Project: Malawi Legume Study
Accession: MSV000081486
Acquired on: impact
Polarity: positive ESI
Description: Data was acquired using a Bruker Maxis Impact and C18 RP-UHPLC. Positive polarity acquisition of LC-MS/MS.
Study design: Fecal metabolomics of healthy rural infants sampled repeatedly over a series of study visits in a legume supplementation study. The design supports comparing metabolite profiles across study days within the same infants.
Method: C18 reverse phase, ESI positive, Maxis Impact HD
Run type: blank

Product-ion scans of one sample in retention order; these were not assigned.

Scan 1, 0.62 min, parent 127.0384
81.033=82; 84.046=54; 84.960=885; 103.973=63; 112.972=82; 127.041=999

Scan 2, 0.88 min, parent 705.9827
84.913=59; 84.960=53; 302.925=65; 360.414=70; 406.502=70; 408.896=73; 411.187=76; 415.182=48; 422.150=68; 422.237=59;
426.278=62; 440.396=76; 443.886=82; 455.980=56; 477.064=76; 482.362=53; 519.976=101; 549.817=70; 562.001=51; 581.998=56;
585.023=65; 602.018=59; 616.778=79; 617.891=76; 622.014=59; 634.021=68; 644.009=999; 644.472=56; 645.019=217; 646.006=82;
646.368=59; 655.331=56; 685.980=56; 687.458=59; 692.076=56; 705.972=183

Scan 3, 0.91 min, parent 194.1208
89.059=75; 95.084=87; 109.082=69; 134.041=98; 135.045=141; 150.018=64; 153.018=101; 169.952=78; 183.042=147; 188.976=61;
194.117=999

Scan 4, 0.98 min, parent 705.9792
185.952=36; 188.915=54; 197.055=46; 199.019=42; 200.895=79; 318.988=50; 346.949=48; 349.915=42; 407.053=42; 409.708=40;
412.810=36; 447.951=56; 448.869=54; 467.722=56; 468.830=50; 502.965=42; 539.039=46; 546.851=38; 550.362=75; 576.897=33;
577.477=48; 579.261=69; 587.225=56; 602.022=102; 622.030=77; 623.039=61; 634.235=61; 643.911=38; 644.006=999; 645.008=75;
645.067=63; 653.184=56; 655.737=56; 679.153=54; 686.977=44

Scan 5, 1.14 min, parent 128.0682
82.016=449; 82.065=549; 83.086=366; 99.005=300; 109.102=549; 128.070=999

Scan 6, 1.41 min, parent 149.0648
88.015=403; 105.033=725; 106.036=403; 106.963=274; 110.975=339; 117.056=677; 122.020=999; 126.999=322; 130.084=339; 138.022=258;
147.018=371

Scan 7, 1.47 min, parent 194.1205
125.964=191; 133.012=236; 133.931=154; 135.044=999; 136.045=182; 143.016=182; 152.955=164; 153.948=318; 155.942=218; 162.038=309;
163.915=309; 169.966=218; 170.968=164; 173.010=191; 181.122=291; 182.991=209; 186.983=200; 187.983=291

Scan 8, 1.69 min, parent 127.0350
84.940=34; 84.960=576; 85.965=53; 102.971=185; 103.975=59; 115.030=61; 120.979=61; 127.037=999

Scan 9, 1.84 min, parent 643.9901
242.966=341; 303.960=353; 317.995=247; 340.799=423; 342.870=317; 360.172=247; 372.914=247; 387.105=223; 392.813=529; 399.959=282;
405.457=223; 410.366=294; 412.110=353; 458.206=235; 475.993=223; 480.919=259; 485.316=259; 496.781=212; 525.484=247; 525.997=400;
539.995=223; 550.588=341; 550.793=470; 566.041=270; 579.787=259; 585.777=306; 600.427=259; 602.015=999; 617.472=235; 621.077=235;
622.022=470; 623.054=212; 639.973=259; 640.969=247; 641.511=400; 641.747=223

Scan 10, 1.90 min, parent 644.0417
105.032=339; 205.960=322; 247.931=288; 252.937=390; 262.990=373; 284.969=407; 307.844=339; 315.931=440; 332.857=491; 334.883=288;
336.921=271; 350.901=407; 358.981=457; 373.824=847; 393.979=457; 411.312=305; 416.383=474; 439.831=424; 446.789=559; 448.770=305;
474.866=305; 481.036=542; 484.959=271; 502.488=491; 515.937=339; 565.924=339; 570.846=390; 573.446=271; 576.139=424; 591.399=305;
602.026=999; 602.212=339; 607.780=661; 623.951=508; 641.007=424; 641.495=474

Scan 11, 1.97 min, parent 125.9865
84.959=999; 102.970=171

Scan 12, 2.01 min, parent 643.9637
159.025=362; 197.007=620; 206.008=345; 262.936=517; 266.919=620; 288.924=448; 337.201=448; 361.221=293; 362.849=293; 391.151=310;
392.933=379; 398.818=482; 416.107=775; 444.091=345; 457.434=396; 461.430=654; 480.179=310; 500.947=327; 506.888=293; 510.846=276;
514.775=293; 520.002=293; 526.543=396; 533.551=396; 533.838=431; 540.853=586; 557.031=551; 562.853=293; 594.934=465; 602.024=999;
603.003=293; 603.092=327; 633.880=396; 637.403=396; 640.995=413

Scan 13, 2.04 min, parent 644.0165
157.014=46; 201.003=32; 284.065=48; 291.944=42; 298.897=64; 306.821=34; 312.870=38; 314.216=62; 335.351=34; 338.117=40;
396.053=50; 401.180=68; 414.867=34; 432.816=32; 435.979=38; 445.997=76; 466.929=58; 500.916=64; 546.826=34; 554.922=36;
556.856=50; 557.960=56; 560.927=68; 602.009=132; 609.319=42; 629.033=64; 631.740=86; 635.135=46; 641.015=142; 644.009=999

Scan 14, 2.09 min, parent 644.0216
120.987=734; 201.005=448; 296.851=387; 332.940=489; 333.903=367; 368.887=550; 374.067=347; 389.929=510; 401.837=326; 408.945=408;
424.981=571; 468.940=387; 497.892=448; 499.139=673; 501.804=387; 504.336=448; 506.910=326; 509.108=448; 513.772=550; 531.961=448;
533.681=408; 543.458=510; 543.883=448; 545.077=693; 551.214=652; 559.949=469; 567.043=632; 571.971=408; 574.846=632; 577.460=652;
593.907=469; 594.071=510; 602.032=408; 614.739=347; 626.072=347; 641.007=999

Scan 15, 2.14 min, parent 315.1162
84.956=64; 98.975=59; 105.032=170; 140.070=75; 149.059=999; 150.058=234; 169.084=70; 179.006=47; 186.921=53; 201.010=75;
234.101=92; 243.031=67; 258.989=75; 268.940=59; 275.041=45; 287.055=45; 287.962=61; 290.067=59; 291.766=45; 292.138=47

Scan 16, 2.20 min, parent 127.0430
80.055=97; 82.066=80; 84.960=661; 85.964=84; 100.041=67; 102.973=80; 104.967=60; 113.032=104; 114.027=80; 120.988=117;
127.039=999

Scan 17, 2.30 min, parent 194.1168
92.993=114; 114.028=145; 121.000=105; 133.093=55; 138.063=101; 163.074=86; 168.947=68; 172.981=65; 176.974=49; 177.985=58;
179.003=80; 188.967=77; 191.023=71; 194.120=999

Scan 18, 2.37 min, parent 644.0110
83.022=45; 229.999=51; 247.046=53; 262.896=43; 281.982=55; 325.033=55; 337.998=41; 346.353=37; 350.962=41; 357.236=43;
384.945=45; 392.044=37; 394.359=53; 399.455=66; 411.400=47; 412.385=51; 427.187=65; 447.285=41; 452.006=65; 452.843=53;
474.526=49; 476.398=63; 477.965=57; 479.969=66; 521.869=37; 534.897=45; 546.910=49; 565.076=53; 566.059=37; 602.004=37;
618.386=76; 629.109=43; 640.079=51; 641.001=133; 642.087=63; 644.013=999

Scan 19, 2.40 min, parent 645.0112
225.926=197; 230.203=246; 234.928=213; 238.922=229; 273.857=205; 311.944=213; 313.132=344; 335.981=426; 349.051=205; 364.902=336;
365.065=197; 366.856=180; 394.854=180; 396.957=262; 403.916=188; 404.419=229; 417.752=270; 421.869=197; 445.041=213; 459.838=197;
459.939=262; 462.994=287; 500.425=221; 507.556=197; 524.697=237; 543.781=254; 555.618=237; 556.630=237; 558.826=188; 581.191=197;
584.615=197; 589.736=221; 590.489=246; 622.046=188; 641.527=205; 645.008=999

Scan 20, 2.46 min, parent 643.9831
149.011=300; 180.077=342; 194.888=357; 220.873=371; 234.881=399; 248.090=428; 285.068=271; 308.031=371; 325.022=257; 339.217=485;
366.141=342; 371.983=285; 412.349=271; 449.108=257; 451.258=542; 454.410=285; 457.709=399; 473.556=471; 480.439=357; 485.155=428;
486.955=300; 492.924=542; 504.898=671; 512.796=342; 515.382=342; 517.951=257; 553.930=485; 577.509=571; 577.714=371; 593.434=271;
602.014=999; 612.975=571; 622.016=414; 640.961=414; 641.011=371; 641.993=271

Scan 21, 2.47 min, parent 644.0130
143.051=45; 151.014=38; 244.928=47; 302.166=43; 325.788=49; 335.035=40; 361.981=41; 388.998=47; 391.340=53; 404.860=34;
414.960=34; 454.168=60; 455.425=49; 463.131=47; 473.967=75; 490.888=90; 503.008=41; 504.974=45; 516.273=66; 518.034=62;
521.740=45; 521.807=34; 527.605=51; 531.770=38; 539.931=75; 551.972=47; 559.423=53; 562.021=40; 566.813=36; 576.161=58;
602.030=57; 608.892=47; 622.050=40; 640.992=124; 642.006=51; 644.013=999

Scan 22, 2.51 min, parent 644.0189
187.111=999; 191.951=870; 323.900=515; 337.206=741; 363.886=902; 376.198=612; 407.307=838; 420.927=677; 423.840=805; 424.883=773;
437.318=612; 454.154=677; 462.185=934; 463.043=644; 469.990=612; 471.722=612; 471.834=708; 485.578=999; 495.362=708; 504.464=870;
506.817=548; 518.019=708; 528.768=708; 552.780=805; 557.176=580; 564.724=934; 582.931=870; 584.015=612; 593.026=708; 602.068=612;
622.004=708; 634.339=773; 641.215=934; 641.321=644

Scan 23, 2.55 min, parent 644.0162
219.053=31; 228.947=32; 245.903=31; 278.873=34; 330.957=43; 339.227=34; 341.868=38; 342.991=55; 359.242=36; 372.928=34;
372.977=29; 393.466=36; 397.394=32; 403.161=41; 415.182=34; 451.263=50; 466.805=36; 469.025=34; 472.903=44; 480.076=50;
488.475=31; 497.053=34; 504.572=34; 523.919=51; 534.112=51; 571.086=48; 574.073=32; 581.001=48; 582.861=50; 587.072=31;
592.945=48; 616.690=75; 621.017=53; 641.009=195; 641.503=34; 644.007=999

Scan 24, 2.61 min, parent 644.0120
197.011=51; 201.050=53; 242.960=53; 253.084=51; 290.968=49; 337.106=58; 355.916=65; 356.955=58; 381.000=58; 421.927=37;
429.192=44; 429.940=44; 430.163=39; 432.931=42; 452.818=81; 453.994=51; 454.144=53; 478.880=53; 481.308=46; 500.290=53;
515.986=90; 528.695=53; 538.896=58; 543.663=49; 558.160=39; 584.778=42; 587.313=53; 599.409=67; 608.968=49; 610.535=72;
611.981=53; 640.619=39; 641.005=179; 642.481=44; 644.013=999

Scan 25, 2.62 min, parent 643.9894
259.027=500; 309.986=476; 317.202=666; 343.048=523; 363.242=428; 381.186=476; 385.036=547; 397.870=547; 399.405=595; 405.010=595;
415.063=642; 426.371=500; 426.938=809; 456.114=666; 461.787=523; 481.022=428; 484.788=428; 485.258=642; 497.423=714; 501.014=642;
519.123=571; 525.264=476; 531.865=619; 532.885=452; 545.164=666; 582.010=547; 598.363=666; 598.575=523; 601.798=452; 602.015=999;
606.909=571; 608.883=452; 624.758=595; 641.017=595; 641.092=547; 641.503=500

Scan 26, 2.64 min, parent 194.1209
97.031=64; 120.075=88; 125.984=64; 135.046=441; 141.964=73; 166.865=55; 171.001=70; 177.089=64; 191.994=93; 194.117=999

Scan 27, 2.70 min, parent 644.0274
163.048=383; 185.947=466; 201.099=449; 208.911=466; 229.000=599; 252.986=333; 311.935=416; 342.940=449; 360.209=333; 378.994=483;
385.822=383; 417.915=399; 433.769=399; 450.473=366; 458.886=416; 464.964=350; 473.062=616; 476.279=350; 485.075=350; 503.914=416;
526.906=366; 528.924=483; 540.874=383; 555.027=483; 571.049=366; 572.862=366; 577.171=549; 579.440=433; 581.381=649; 589.279=383;
591.561=516; 602.012=383; 608.948=383; 619.240=350; 631.592=383; 641.006=999

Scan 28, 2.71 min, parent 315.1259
102.077=59; 105.035=219; 139.110=62; 149.060=999; 150.060=120; 158.927=71; 191.966=59; 192.983=96; 203.035=99; 217.002=62;
252.990=68; 269.947=49; 279.080=77; 290.056=62; 313.175=105

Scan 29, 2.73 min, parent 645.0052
276.917=311; 279.897=532; 296.013=272; 307.966=285; 337.092=337; 342.058=324; 354.863=324; 355.666=285; 366.921=350; 394.978=324;
404.168=298; 406.070=324; 412.834=350; 413.139=298; 437.038=324; 451.977=376; 470.053=259; 485.065=648; 487.866=259; 490.860=272;
490.940=337; 494.930=506; 503.261=363; 537.789=311; 540.205=480; 541.213=298; 545.474=376; 557.248=402; 567.378=558; 568.901=389;
583.994=337; 584.401=402; 611.317=272; 641.499=272; 642.016=428; 645.005=999

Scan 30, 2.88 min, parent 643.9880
131.001=874; 185.946=500; 267.935=675; 272.957=450; 319.028=500; 323.128=700; 330.835=749; 340.928=550; 397.274=774; 399.414=450;
399.480=599; 411.308=649; 433.110=550; 437.109=500; 446.905=425; 457.964=450; 474.941=599; 475.494=599; 503.454=999; 510.660=849;
525.118=475; 527.849=500; 540.007=649; 554.048=475; 566.957=749; 595.257=450; 599.492=525; 602.036=550; 603.024=500; 614.606=649;
616.693=500; 622.019=649; 623.798=450; 629.006=475; 640.995=749; 641.441=624

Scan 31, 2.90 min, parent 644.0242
83.023=59; 114.052=41; 187.137=59; 208.946=49; 224.960=55; 238.104=41; 244.914=63; 272.836=45; 364.095=67; 376.787=45;
397.978=63; 412.996=79; 448.541=49; 468.484=65; 500.792=51; 509.978=61; 517.758=65; 524.546=47; 526.354=55; 531.454=75;
553.840=67; 558.531=47; 560.862=55; 565.042=63; 571.099=47; 571.429=47; 575.596=45; 583.027=43; 584.456=55; 585.292=45;
587.031=51; 611.993=63; 622.029=146; 641.005=83; 642.500=53; 644.016=999

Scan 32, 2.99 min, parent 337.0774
85.029=377; 140.986=488; 168.886=422; 171.074=955; 191.022=755; 206.097=644; 226.037=466; 247.024=799; 251.078=599; 268.982=999;
271.092=533; 272.100=555; 277.029=511; 280.033=777; 286.922=444; 300.956=577; 306.899=488; 308.009=622; 308.973=555; 310.855=555;
317.937=711; 319.191=711; 331.210=910; 332.182=488; 332.208=444; 335.020=444; 335.159=444

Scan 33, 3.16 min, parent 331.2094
80.951=62; 118.907=39; 149.059=229; 213.945=55; 224.885=43; 227.082=43; 231.045=39; 236.994=50; 244.837=46; 250.918=57;
250.972=41; 260.922=66; 264.917=66; 276.148=59; 285.072=48; 290.918=53; 292.999=50; 295.991=55; 303.011=41; 305.876=66;
309.196=98; 313.208=62; 329.034=71; 329.188=82; 329.222=69; 331.208=999

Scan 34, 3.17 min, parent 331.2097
99.116=45; 111.044=29; 124.084=32; 135.904=30; 136.926=35; 149.038=37; 149.061=143; 165.050=38; 173.124=43; 184.966=38;
195.983=40; 222.963=38; 230.153=40; 235.067=29; 252.963=38; 255.034=32; 257.903=64; 261.944=40; 270.274=37; 270.947=27;
272.881=29; 276.063=52; 283.074=33; 284.986=29; 291.042=27; 292.066=43; 293.118=45; 323.096=38; 327.162=37; 329.204=95;
331.209=999

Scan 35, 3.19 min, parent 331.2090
81.070=60; 105.038=69; 114.967=63; 132.928=80; 132.971=55; 140.000=55; 149.058=258; 152.895=49; 160.928=80; 166.057=52;
168.035=58; 172.856=96; 175.008=49; 177.995=63; 184.989=63; 201.934=129; 207.022=77; 220.924=77; 228.852=74; 233.032=52;
238.918=49; 243.084=93; 251.038=55; 255.161=93; 258.070=80; 265.083=71; 269.071=55; 275.930=55; 288.938=85; 299.157=49;
301.136=85; 307.220=93; 309.057=49; 314.079=74; 329.196=112; 331.209=999

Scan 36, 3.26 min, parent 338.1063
118.065=118; 119.084=160; 140.067=129; 154.949=139; 167.104=149; 172.030=98; 183.122=98; 201.001=93; 219.074=93; 220.028=93;
235.930=144; 247.929=118; 254.000=149; 255.083=129; 261.033=160; 264.909=108; 269.117=118; 276.308=108; 276.995=108; 303.077=144;
303.771=144; 304.024=227; 305.981=88; 314.212=113; 315.112=93; 316.006=98; 331.061=82; 338.104=999

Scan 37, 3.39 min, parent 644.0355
118.962=384; 149.062=369; 161.982=430; 205.039=277; 221.182=446; 268.986=384; 273.132=415; 282.951=307; 285.955=354; 291.940=446;
295.865=292; 331.222=738; 333.883=323; 334.924=307; 364.798=722; 376.837=338; 381.123=307; 397.343=354; 432.809=354; 441.789=415;
452.911=354; 490.821=292; 524.485=354; 536.900=292; 541.454=584; 556.963=446; 571.080=292; 576.007=369; 582.015=292; 585.021=369;
599.971=292; 602.020=507; 637.969=523; 638.507=400; 641.001=999; 641.512=307

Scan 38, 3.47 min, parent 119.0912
97.019=290; 102.014=188; 119.089=999

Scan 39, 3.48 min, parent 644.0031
227.059=113; 265.144=63; 286.076=103; 290.172=69; 291.950=60; 310.915=69; 311.944=63; 319.035=66; 328.878=63; 339.938=85;
342.844=60; 359.947=81; 371.043=66; 410.841=63; 416.992=56; 442.857=63; 449.026=88; 449.112=69; 465.326=85; 468.144=88;
484.146=60; 495.901=66; 522.987=81; 540.449=85; 571.453=66; 575.866=69; 576.896=85; 589.012=85; 593.123=60; 603.410=116;
613.324=69; 621.641=66; 629.798=110; 637.917=72; 641.989=116; 644.011=999

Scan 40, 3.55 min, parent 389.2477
110.068=83; 116.000=89; 123.057=50; 149.064=56; 149.103=81; 171.100=58; 191.018=70; 215.122=56; 216.021=83; 217.015=56;
219.021=50; 256.919=58; 257.079=61; 261.958=86; 267.098=70; 267.742=83; 272.935=58; 292.928=50; 301.122=83; 320.953=67;
326.911=72; 329.174=83; 333.109=114; 342.879=70; 355.893=47; 356.089=72; 359.256=50; 360.012=53; 360.931=67; 367.004=103;
370.882=45; 377.022=45; 389.253=999
